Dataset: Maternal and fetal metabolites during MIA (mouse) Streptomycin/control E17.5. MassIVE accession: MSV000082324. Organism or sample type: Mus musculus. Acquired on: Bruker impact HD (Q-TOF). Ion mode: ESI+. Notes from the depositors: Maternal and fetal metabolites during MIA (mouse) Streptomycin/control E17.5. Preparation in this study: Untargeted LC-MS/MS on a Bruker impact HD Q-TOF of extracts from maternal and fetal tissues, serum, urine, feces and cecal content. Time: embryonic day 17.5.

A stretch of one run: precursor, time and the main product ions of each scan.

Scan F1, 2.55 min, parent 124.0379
'80.0498': 6
'90.9452': 6
'100.0130': 7
'113.9637': 7
'124.0395': 100

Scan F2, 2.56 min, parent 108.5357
'86.0072': 85
'87.0049': 100
'96.0040': 55
'99.0095': 60

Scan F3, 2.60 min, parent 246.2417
'78.0464': 7
'127.0921': 8
'168.9814': 10
'176.9996': 8
'206.9936': 8
'228.2359': 14
'236.0203': 8
'242.1158': 7
'243.1058': 9
'246.2446': 100

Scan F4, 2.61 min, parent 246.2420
'186.0426': 10
'212.9365': 10
'225.0545': 11
'226.8843': 8
'227.0871': 9
'230.9630': 4
'246.2428': 100

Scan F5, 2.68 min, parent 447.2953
'128.9692': 8
'130.0531': 5
'144.0188': 6
'279.8198': 8
'291.9721': 7
'338.9465': 5
'384.1521': 5
'426.9179': 5
'445.2827': 16
'447.2952': 100

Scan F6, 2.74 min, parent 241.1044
'120.9625': 6
'146.9602': 9
'187.2388': 9
'199.9298': 5
'208.2641': 8
'211.9480': 5
'223.1176': 7
'223.1672': 5
'241.1030': 100

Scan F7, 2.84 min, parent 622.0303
'174.9731': 5
'223.9320': 5
'245.9343': 9
'309.7665': 5
'331.9376': 6
'411.9939': 5
'473.8731': 9
'540.0010': 15
'601.2589': 5
'622.0319': 100

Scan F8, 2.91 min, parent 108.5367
'87.0062': 7
'96.0103': 28
'97.5151': 20
'98.5125': 100

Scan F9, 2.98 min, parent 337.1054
'161.0140': 11
'163.0103': 12
'225.1190': 11
'273.9246': 13
'276.0995': 12
'278.2192': 12
'309.8918': 11
'314.6740': 11
'335.1874': 16
'337.1068': 100

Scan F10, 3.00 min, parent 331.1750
'113.0417': 18
'113.0600': 100
'114.0629': 10
'149.0558': 10
'217.0032': 10
'254.9873': 10
'267.0712': 10
'275.0129': 16
'279.9807': 10
'285.9372': 10

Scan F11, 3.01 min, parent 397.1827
'99.9847': 71
'214.0157': 84
'219.9975': 97
'269.0165': 79
'269.9635': 66
'348.9480': 71
'354.9997': 74
'357.0476': 100
'359.2631': 74
'371.9213': 84

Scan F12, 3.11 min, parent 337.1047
'93.0532': 14
'133.0869': 10
'149.0197': 11
'245.0709': 13
'258.9670': 8
'294.8711': 14
'306.0164': 9
'317.0912': 13
'335.2149': 9
'337.1056': 100

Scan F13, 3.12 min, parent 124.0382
'80.0500': 7
'96.0439': 4
'124.0384': 100

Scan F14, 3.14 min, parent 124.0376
'80.0515': 5
'84.9543': 5
'113.9621': 5
'124.0386': 100

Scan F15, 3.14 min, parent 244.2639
'84.9631': 8
'128.0627': 8
'132.0032': 6
'141.0910': 4
'149.9272': 8
'184.0085': 5
'226.2480': 15
'244.2614': 100

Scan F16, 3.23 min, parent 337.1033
'179.1098': 14
'184.9840': 8
'201.9896': 7
'281.9337': 7
'282.2061': 8
'290.1104': 9
'296.1525': 9
'301.0977': 10
'331.2206': 7
'337.1041': 100

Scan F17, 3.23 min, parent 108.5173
'87.0063': 14
'96.0084': 12
'97.5147': 35
'98.5121': 100

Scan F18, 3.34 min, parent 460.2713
'119.0865': 100
'120.0897': 11
'135.0783': 23
'161.1036': 9
'399.2525': 9
'415.2101': 70
'416.2146': 18
'440.4091': 9
'443.2046': 10
'460.2745': 28

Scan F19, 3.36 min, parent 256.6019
'135.0788': 100
'164.9670': 13
'184.9887': 14
'190.0620': 13
'209.0266': 21
'223.0705': 19
'225.0170': 16
'236.0789': 15
'245.0831': 22
'254.0987': 48

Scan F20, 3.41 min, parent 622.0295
'121.0135': 8
'245.9362': 8
'269.9549': 9
'289.9372': 10
'349.9596': 8
'350.0109': 9
'540.0061': 14
'580.9207': 8
'615.8214': 8
'622.0316': 100

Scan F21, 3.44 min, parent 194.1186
'89.0584': 17
'103.0010': 10
'117.0839': 6
'135.0415': 32
'149.0399': 6
'152.9047': 12
'154.0476': 13
'167.0734': 28
'174.9772': 9
'194.1176': 100

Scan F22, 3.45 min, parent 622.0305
'125.9900': 7
'131.0670': 5
'245.9268': 7
'289.9331': 10
'332.9378': 7
'334.9049': 6
'414.9860': 6
'535.4868': 7
'565.0105': 7
'622.0276': 100

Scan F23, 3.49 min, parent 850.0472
'143.1248': 15
'159.1055': 13
'348.9883': 14
'422.2003': 15
'543.9430': 13
'674.1934': 13
'675.9650': 23
'807.9998': 100
'809.0125': 18
'850.0405': 35

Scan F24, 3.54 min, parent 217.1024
'132.0499': 11
'133.9238': 31
'134.8850': 13
'135.9268': 13
'152.9293': 11
'172.9413': 12
'203.0545': 11
'205.0072': 18
'211.0137': 18
'217.1037': 100

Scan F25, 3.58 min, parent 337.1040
'169.0280': 6
'174.9036': 9
'192.9865': 6
'209.0568': 8
'227.9823': 7
'245.0118': 6
'262.9529': 6
'272.9515': 7
'291.0413': 8
'337.1038': 100

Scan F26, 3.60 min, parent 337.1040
'134.9986': 5
'263.0445': 8
'264.2389': 5
'264.9647': 6
'290.9580': 6
'295.0601': 8
'308.0916': 10
'335.1958': 6
'335.2253': 21
'337.1041': 100

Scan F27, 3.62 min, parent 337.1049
'211.0442': 13
'232.8785': 11
'266.9560': 11
'273.1461': 11
'288.9877': 11
'290.0710': 14
'295.0058': 13
'304.0092': 12
'304.0412': 12
'337.1085': 100

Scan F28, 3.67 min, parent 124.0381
'104.0034': 5
'112.0247': 8
'112.0409': 4
'113.0119': 6
'124.0390': 100

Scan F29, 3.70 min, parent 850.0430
'299.9232': 10
'475.2557': 9
'563.9747': 9
'593.0679': 13
'693.9829': 13
'730.6273': 9
'786.3842': 9
'807.9146': 14
'808.0001': 100
'809.0156': 24

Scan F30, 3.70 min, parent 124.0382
'80.0497': 7
'90.9481': 5
'113.9629': 9
'124.0389': 100
